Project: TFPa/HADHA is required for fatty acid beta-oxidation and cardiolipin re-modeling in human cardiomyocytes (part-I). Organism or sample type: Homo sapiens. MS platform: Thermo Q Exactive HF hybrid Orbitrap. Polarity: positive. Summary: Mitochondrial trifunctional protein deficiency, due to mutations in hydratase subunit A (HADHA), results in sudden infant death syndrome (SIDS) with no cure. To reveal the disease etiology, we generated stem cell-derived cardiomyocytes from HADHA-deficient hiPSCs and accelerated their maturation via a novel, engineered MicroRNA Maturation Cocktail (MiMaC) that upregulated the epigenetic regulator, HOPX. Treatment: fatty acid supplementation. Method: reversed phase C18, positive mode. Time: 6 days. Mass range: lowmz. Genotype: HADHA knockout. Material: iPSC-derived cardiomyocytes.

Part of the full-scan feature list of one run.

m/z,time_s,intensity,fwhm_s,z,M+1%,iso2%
783.5723,360,2.1e5,6,-,-,-
1193.9108,361,3.1e5,3,-,-,-
756.5803,361,2.5e5,3,-,-,-
818.5931,361,1.8e6,5,1,50,-
811.0994,361,1.1e6,4,-,-,-
734.6051,361,5.5e5,3,1,66,-
826.5698,361,5.2e5,3,1,52,-
878.5840,361,4.5e5,4,1,55,-
868.5562,361,4.0e5,4,-,-,-
731.5729,361,3.7e5,3,-,-,-
788.2087,361,2.0e5,2,-,-,-
197.4011,362,2.1e6,4,-,-,-
799.6031,362,1.7e6,4,2,86,-
197.4071,362,1.3e6,4,-,-,-
780.5912,362,1.3e6,3,1,58,-
762.2464,362,5.3e5,4,-,-,-
816.3771,362,4.4e5,3,-,-,-
832.6531,362,3.4e5,6,-,-,-
214.1017,362,1.0e6,9,-,-,-
233.1120,362,4.3e5,3,-,-,-
214.0739,362,4.3e5,18,-,-,-
766.5734,363,6.4e5,6,1,60,-
194.1173,363,3.9e5,117,-,-,-
845.6106,363,3.1e5,6,-,-,-
559.5121,363,2.3e5,4,-,-,-
826.6320,363,6.4e5,5,1,61,-
638.6552,363,3.3e5,4,-,-,-
740.5586,363,3.2e5,5,-,-,-
551.5507,364,1.7e6,5,1,42,-
822.6368,365,2.1e6,6,1,57,-
558.5097,365,6.0e5,5,-,-,-
818.5618,365,3.7e5,3,1,74,-
203.6544,365,2.9e5,5,-,-,-
639.6594,365,2.1e5,3,-,-,-
131.1627,365,1.9e6,2,-,-,-
864.6477,365,1.5e6,3,1,64,13
836.6136,365,1.3e6,8,1,50,-
839.6344,365,6.3e5,3,-,-,-
844.6070,365,5.1e5,6,-,-,-
192.6388,365,4.6e5,4,-,-,-
782.5671,365,3.9e5,2,-,-,-
629.5497,365,3.7e5,3,-,-,-
192.6443,365,2.9e5,3,-,-,-
350.2541,365,2.9e5,4,-,-,-
857.6734,365,2.3e5,2,-,-,-
203.6600,365,2.0e5,5,-,-,-
563.4645,365,2.0e5,2,-,-,-
759.5730,365,2.0e5,12,-,-,-
192.8899,365,1.9e5,3,-,-,-
716.5585,366,5.8e5,4,1,51,-
1072.3071,366,2.5e5,2,1,87,90
1075.3064,366,2.4e5,2,-,-,-
617.5136,366,3.2e5,3,1,50,-
432.2379,366,2.1e5,5,-,-,-
820.6200,367,5.3e5,5,1,58,-
317.1150,367,2.1e5,5,-,-,-
142.0040,367,1.9e5,2,-,-,-
279.1770,367,2.1e5,7,-,-,-
323.1965,368,3.6e5,5,-,-,-
704.6180,368,2.5e5,3,1,23,-
211.1935,368,1.9e5,2,-,-,-
662.5683,368,7.2e5,7,1,50,9
655.4695,368,2.8e5,4,1,41,-
214.1087,368,2.3e5,9,-,-,-
130.1647,368,2.0e5,3,-,-,-
130.1637,368,2.0e5,5,-,-,-
579.5348,368,1.9e5,3,-,-,-
742.5361,369,1.7e6,4,1,43,-
761.6525,369,1.0e6,5,1,53,-
684.2031,369,8.1e5,4,1,68,51
778.5713,369,5.5e5,6,1,57,-
776.6159,369,5.3e5,6,1,49,-
787.6677,369,5.2e5,6,1,14,15
764.5174,369,4.9e5,3,1,42,-
837.6844,369,2.8e5,4,-,-,-
414.2697,369,2.2e5,5,-,-,-
846.6341,369,2.1e5,2,-,-,-
824.6520,369,2.3e6,5,-,-,-
665.5114,369,1.9e6,4,1,46,13
653.6555,369,1.5e6,4,1,53,-
610.5876,369,1.4e6,4,1,38,-
589.4804,369,1.0e6,6,1,41,-
667.6711,369,8.0e5,4,1,44,-
688.5890,369,4.2e5,5,-,-,-
604.5063,369,3.8e5,3,1,37,-
1155.0192,369,3.3e5,3,1,107,-
681.4847,369,2.7e5,5,-,-,-
890.6629,369,2.2e5,7,-,-,-
625.6018,369,1.9e5,4,-,-,-
696.6505,369,1.9e5,3,1,34,-
1154.0761,370,1.8e6,3,1,74,29
826.6598,370,3.5e5,5,-,-,-
1132.0921,370,2.4e5,3,-,-,-
226.2165,370,1.9e5,5,-,-,-
689.5915,370,2.8e5,4,-,-,-
584.5247,371,1.9e6,8,1,45,9
825.6560,371,1.1e6,5,-,-,-
778.6167,371,8.7e5,4,1,42,-
756.6340,371,6.7e5,3,-,-,-
790.5293,371,4.5e5,8,-,-,-
655.6613,371,3.0e5,3,-,-,-
624.6038,371,3.0e5,3,-,-,-
549.4889,371,2.8e5,3,-,-,-
141.6349,371,2.5e5,5,-,-,-
1133.0967,371,2.4e5,2,-,-,-
838.6874,371,2.3e5,2,-,-,-
804.6331,371,2.1e5,3,-,-,-
686.5720,372,8.1e5,4,1,66,-
186.6390,372,5.8e5,4,-,-,-
605.5496,372,5.7e5,4,1,47,-
135.0838,372,5.2e5,13,-,-,-
188.6402,372,3.3e5,4,-,-,-
757.6373,372,3.2e5,4,-,-,-
186.8898,372,2.5e5,3,-,-,-
680.4813,372,2.1e5,3,-,-,-
810.6374,372,2.0e5,3,-,-,-
304.2117,372,2.0e5,4,-,-,-
691.5274,372,2.0e5,6,-,-,-
188.6453,372,2.0e5,4,-,-,-
131.1628,373,1.8e6,2,-,-,-
550.5559,373,1.4e6,4,1,46,5
716.5588,373,6.3e5,4,1,44,-
813.6836,373,6.0e5,5,1,43,-
186.6443,373,3.7e5,4,-,-,-
664.4570,373,1.9e5,7,-,-,-
198.1767,373,2.6e5,2,-,-,-
776.5563,374,2.1e6,7,1,52,-
773.6547,374,1.6e6,3,1,49,15
784.5850,374,9.8e5,4,1,40,-
842.6528,374,4.8e5,5,-,-,-
532.4393,374,3.6e5,22,1,40,-
393.2901,374,3.6e5,29,-,-,-
802.6330,374,2.8e5,5,-,-,-
575.5033,374,9.6e5,3,1,38,-
313.2735,374,7.4e5,5,1,12,-
805.6793,374,6.1e5,3,1,40,-
821.6512,374,4.1e5,4,-,-,-
798.5387,374,3.1e5,9,-,-,-
823.6035,374,2.2e5,4,1,34,-
791.5358,374,2.1e5,4,-,-,-
337.2737,375,5.7e5,3,1,10,-
853.6769,375,6.3e5,4,1,54,-
794.5672,375,3.7e5,6,1,55,-
593.5140,375,2.3e5,4,-,-,-
862.6297,375,2.2e5,3,1,70,-
638.5728,376,1.7e6,4,1,43,12
631.4699,376,8.8e5,4,1,46,8
592.5664,376,8.1e5,5,1,39,-
680.6193,376,5.5e5,4,1,47,-
768.5883,376,4.8e5,4,1,50,-
822.6008,376,3.9e5,5,-,-,-
259.1474,376,1.9e5,4,-,-,-
236.1675,376,1.1e6,27,-,-,-
132.1382,376,5.8e5,44,-,-,-
694.6347,376,4.6e5,4,1,55,10
830.6471,376,4.1e5,4,-,-,-
614.5481,376,4.0e5,4,1,38,-
666.6009,376,2.4e5,4,1,30,-
574.5557,376,2.1e5,4,-,-,-
846.6339,376,1.9e5,2,-,-,-
156.1131,376,1.3e6,28,-,-,-
129.1022,377,6.6e5,30,-,-,-
130.1612,377,4.9e5,26,-,-,-
196.1592,377,2.0e5,28,-,-,-
799.6366,377,4.4e5,9,-,-,-
464.3734,377,3.0e5,16,-,-,-
618.5818,378,3.1e5,3,1,43,-
640.5644,378,2.2e5,4,1,54,-
493.4081,379,3.1e5,10,-,-,-
226.9514,379,2.3e5,4,-,-,-
779.5754,379,1.9e5,4,-,-,-
214.1087,379,2.1e5,4,-,-,-
130.1635,380,2.0e5,13,-,-,-
619.5300,380,2.0e5,4,-,-,-
339.2898,380,1.9e5,4,-,-,-
436.3419,380,1.4e6,17,1,34,-
664.5894,380,1.4e6,4,1,39,-
796.5830,380,8.4e5,3,1,58,-
794.6036,380,8.0e5,5,1,49,-
657.4854,380,7.3e5,4,1,37,17
757.5930,380,6.8e5,4,-,-,-
663.5668,380,5.2e5,4,-,-,-
720.6505,380,5.1e5,4,1,49,-
706.6342,380,4.9e5,4,1,38,-
601.5191,380,4.8e5,4,1,58,-
338.2326,380,4.5e5,20,-,-,-
323.1966,380,4.1e5,17,-,-,-
371.2403,380,3.6e5,17,1,16,-
750.5574,380,3.0e5,12,-,-,-
435.3217,380,2.7e5,7,-,-,-
799.6720,380,2.7e5,3,-,-,-
279.1771,380,2.2e5,15,-,-,-
419.3154,380,2.0e5,6,-,-,-
770.6033,381,2.7e6,4,1,49,-
824.5540,381,7.6e5,6,1,53,21
866.6633,381,4.9e5,10,1,45,-
188.0547,381,4.3e5,28,-,-,-
187.1520,381,2.1e5,4,-,-,-
660.5562,381,1.9e5,4,-,-,-
680.4806,381,1.9e5,3,-,-,-
803.5755,381,1.8e6,5,1,23,-
862.6298,381,9.4e5,4,1,52,19
1134.7866,382,3.4e5,5,-,-,-
187.0575,382,4.6e5,29,-,-,-
214.1017,383,8.5e5,9,-,-,-
338.3417,383,1.9e5,8,-,-,-
776.5563,383,1.5e6,5,1,53,-
1156.7686,383,9.0e5,5,1,66,29
1130.7535,383,4.4e5,4,-,-,-
624.6419,383,3.3e5,4,-,-,-
612.6304,383,3.2e5,5,-,-,-
1135.7900,383,2.6e5,4,-,-,-
644.5975,383,2.6e5,3,1,55,-
279.1410,384,2.6e5,29,-,-,-
282.2794,384,2.3e5,13,-,-,-
149.0164,384,1.9e5,10,-,-,-
1152.1071,384,2.8e5,3,1,67,-
638.5633,384,2.5e5,4,-,-,-
638.6557,384,8.4e5,4,1,43,-
609.6040,384,8.1e5,4,-,-,-
171.1491,384,6.4e5,293,-,-,-
798.5390,384,5.7e5,5,1,37,-
568.5722,384,4.8e5,4,1,34,-
141.3888,384,4.8e5,4,-,-,-
796.6198,384,4.4e5,5,1,54,-
242.1206,384,3.3e5,23,-,-,-
623.6197,384,2.8e5,5,-,-,-
141.3924,384,2.7e5,4,-,-,-
1131.7567,384,2.7e5,4,-,-,-
768.5895,384,2.3e5,5,-,-,-
603.5226,384,2.1e5,3,-,-,-
590.5487,384,1.9e5,3,-,-,-
1130.1242,384,1.9e5,2,1,93,-
226.9514,385,1.9e5,6,-,-,-
279.1451,385,2.5e5,28,-,-,-
216.9227,386,2.1e5,5,-,-,-
414.2695,387,5.1e5,15,-,-,-
225.2092,387,2.6e5,7,-,-,-
211.1935,387,2.6e5,6,-,-,-
317.1148,387,3.9e5,15,-,-,-
748.5228,388,5.0e5,4,1,58,-
131.1623,388,2.3e6,4,-,-,-
214.1018,388,8.7e5,6,-,-,-
144.1747,388,5.5e5,15,-,-,-
413.2661,389,1.6e6,15,-,-,-
726.5411,389,1.0e6,4,1,50,13
690.6042,389,2.4e5,3,1,47,-
662.5719,389,1.1e6,4,1,50,-
667.5272,389,9.7e5,4,1,46,12
783.6088,389,4.4e5,4,1,33,-
752.5564,389,2.1e6,5,1,39,-
774.5382,389,6.7e5,3,1,50,-
994.7164,389,4.5e5,3,1,56,-
850.6734,390,2.9e5,2,1,55,-
825.6567,390,1.9e5,3,-,-,-
279.1523,391,4.1e5,4,-,-,-
158.1539,391,2.1e5,8,-,-,-
203.4235,392,1.7e6,4,2,13,-
756.5897,392,1.7e6,10,-,-,-
800.6526,392,1.6e6,3,1,51,-
203.6680,392,1.5e6,4,-,-,-
836.1677,392,1.1e6,5,1,25,-
820.5825,392,8.9e5,5,-,-,-
203.6742,392,8.4e5,4,-,-,-
851.6373,392,6.2e5,7,-,-,-
768.5907,392,4.9e5,4,1,75,-
824.6532,392,4.3e5,4,-,-,-
903.6515,392,3.9e5,3,1,34,-
828.6930,392,3.6e5,2,1,24,-
734.5700,392,2.9e5,2,-,-,-
826.6644,392,2.9e5,3,-,-,-
842.8083,392,2.8e5,4,-,-,-
866.6624,392,2.5e5,3,-,-,-
758.5677,392,2.5e5,2,-,-,-
568.5664,392,2.4e5,3,-,-,-
208.9130,392,2.4e5,3,-,-,-
786.5993,392,2.1e5,7,-,-,-
807.6107,392,2.0e5,3,-,-,-
664.4568,392,2.0e5,3,-,-,-
972.7366,392,1.9e5,4,-,-,-
790.5627,392,1.9e5,4,-,-,-
781.5933,392,3.1e5,4,-,-,-
121.0283,392,2.6e5,3,-,-,-
821.5858,393,4.2e5,5,-,-,-
124.9998,393,3.3e5,4,-,-,-
184.0733,393,1.4e6,4,-,-,-
806.6055,393,3.1e5,4,-,-,-
138.0913,393,2.3e5,20,-,-,-
214.0702,393,2.2e5,10,-,-,-
865.6477,393,1.9e5,2,-,-,-
706.5746,394,7.6e5,4,1,51,-
196.9135,394,6.1e5,5,-,-,-
197.1645,394,2.9e5,4,-,-,-
824.6136,394,2.1e5,1,-,-,-
825.6210,394,1.9e5,5,-,-,-
196.9194,394,3.9e5,5,-,-,-
852.6425,394,3.5e5,7,1,54,-
812.6619,394,2.4e5,3,-,-,-
822.6582,395,5.3e5,4,2,97,-
214.0991,395,5.7e5,6,-,-,-
304.2115,395,3.1e5,4,-,-,-
790.6316,396,2.2e6,4,1,50,12
810.1530,396,3.2e5,2,-,-,-
812.6144,396,2.5e5,3,-,-,-
1147.3255,396,1.9e5,3,1,85,39
734.5683,396,1.9e5,1,-,-,-
757.5931,397,7.8e5,10,1,20,-
838.6293,397,5.6e5,4,1,58,-
636.5561,397,5.3e5,5,1,46,-
839.7002,397,4.2e5,5,1,57,-
826.6671,397,3.0e5,5,-,-,-
893.6244,397,2.5e5,4,1,81,-
662.5717,397,8.7e5,6,1,50,18
667.5271,397,8.0e5,5,1,56,-
644.5610,397,5.0e5,4,1,41,-
641.5113,397,4.9e5,3,1,53,-
131.1624,397,2.6e6,8,-,-,-
649.5171,397,4.5e5,4,1,56,-
580.5855,397,3.9e5,4,1,31,-
464.3733,397,2.9e5,26,-,-,-
575.5148,398,5.3e5,5,-,-,-
779.5756,398,2.0e5,6,-,-,-
214.1015,398,1.1e6,9,-,-,-
129.1022,398,6.2e5,12,-,-,-
553.4592,399,1.7e6,4,1,37,7
579.5822,399,1.0e6,5,-,-,-
618.5820,399,1.0e6,5,1,40,-
569.4330,399,9.2e5,4,1,34,6
842.6637,399,8.1e5,5,-,-,-
531.4769,399,8.0e5,4,1,32,-
824.6532,399,6.8e5,5,1,56,-
693.5431,399,4.9e5,5,1,51,-
604.5665,399,4.4e5,4,-,-,-
492.4407,399,4.3e5,3,-,-,-
666.6873,399,3.7e5,4,1,59,-
137.1232,399,3.4e5,4,-,-,-
800.5545,399,2.4e5,3,1,29,19
827.6716,399,1.9e5,4,-,-,-
475.4146,399,2.3e6,4,1,39,6
632.5976,399,9.6e5,5,1,52,15
419.3518,399,8.2e5,4,1,29,-
688.5874,399,5.3e5,5,1,45,-
778.5721,399,3.7e5,5,-,-,-
137.1266,399,2.1e5,4,-,-,-
843.6661,400,3.9e5,6,-,-,-
605.5701,400,2.9e5,4,-,-,-
682.6349,400,2.3e5,4,1,50,-
704.6164,400,1.9e5,4,1,31,-
590.5509,401,3.5e5,5,1,34,-
436.3418,401,1.2e6,59,-,-,-
130.1614,401,4.0e5,2,-,-,-
435.3218,401,2.8e5,7,1,27,-
656.6186,402,3.7e5,5,1,45,-
750.5582,402,3.4e5,8,-,-,-
625.5165,402,3.0e5,4,1,41,-
130.1532,402,2.2e5,5,-,-,-
593.5024,402,6.2e5,4,-,-,-
1161.0057,402,5.3e5,4,-,-,-
607.4699,402,5.0e5,4,1,42,-
649.4543,403,2.9e5,4,1,42,41
869.6471,403,1.9e5,4,1,55,-
1160.0020,404,7.1e5,3,-,-,-
551.5031,404,5.4e5,5,1,50,-
135.0838,404,5.0e5,30,1,10,-
651.5323,404,4.9e5,4,1,48,-
124.0870,404,3.7e5,79,-,-,-
670.6340,404,3.6e5,4,1,43,-
615.5747,404,3.2e5,4,-,-,-
1162.0082,404,3.2e5,3,-,-,-
646.5768,404,2.9e5,4,-,-,-
130.1533,404,2.0e5,5,-,-,-
659.4830,404,1.9e5,4,-,-,-
579.5823,405,1.9e6,4,1,37,12
666.6874,405,7.0e5,4,1,41,-
1186.0169,405,5.6e5,3,1,67,29
130.1615,405,3.6e5,5,-,-,-
804.5876,405,3.3e5,5,-,-,-
601.5644,405,3.0e5,5,1,42,-
680.7027,405,2.5e5,4,1,42,-
313.2735,405,1.1e6,7,1,21,-
230.1402,405,4.1e5,237,-,-,-
640.5878,406,1.4e6,5,1,44,12
633.4855,406,8.2e5,4,1,32,8
675.4701,406,3.8e5,4,1,41,48
826.6678,406,3.3e5,4,-,-,-
837.6811,406,3.0e5,4,1,57,-
690.6044,407,2.1e6,4,-,-,-
577.5186,407,1.6e6,4,1,31,9
815.6999,407,1.5e6,5,1,49,19
683.5012,407,1.1e6,4,1,36,29
682.6346,407,8.2e5,5,1,42,-
339.2893,407,7.9e5,7,1,27,-
696.6501,407,7.0e5,5,1,52,-
129.1023,407,6.9e5,100,-,-,-
758.2215,407,6.7e5,4,1,59,43
645.5453,407,6.6e5,4,1,38,-
341.3051,407,6.0e5,4,-,-,-
595.5295,407,3.3e5,4,1,55,-
668.6176,407,2.9e5,5,1,45,-
725.4861,407,2.8e5,4,1,26,22
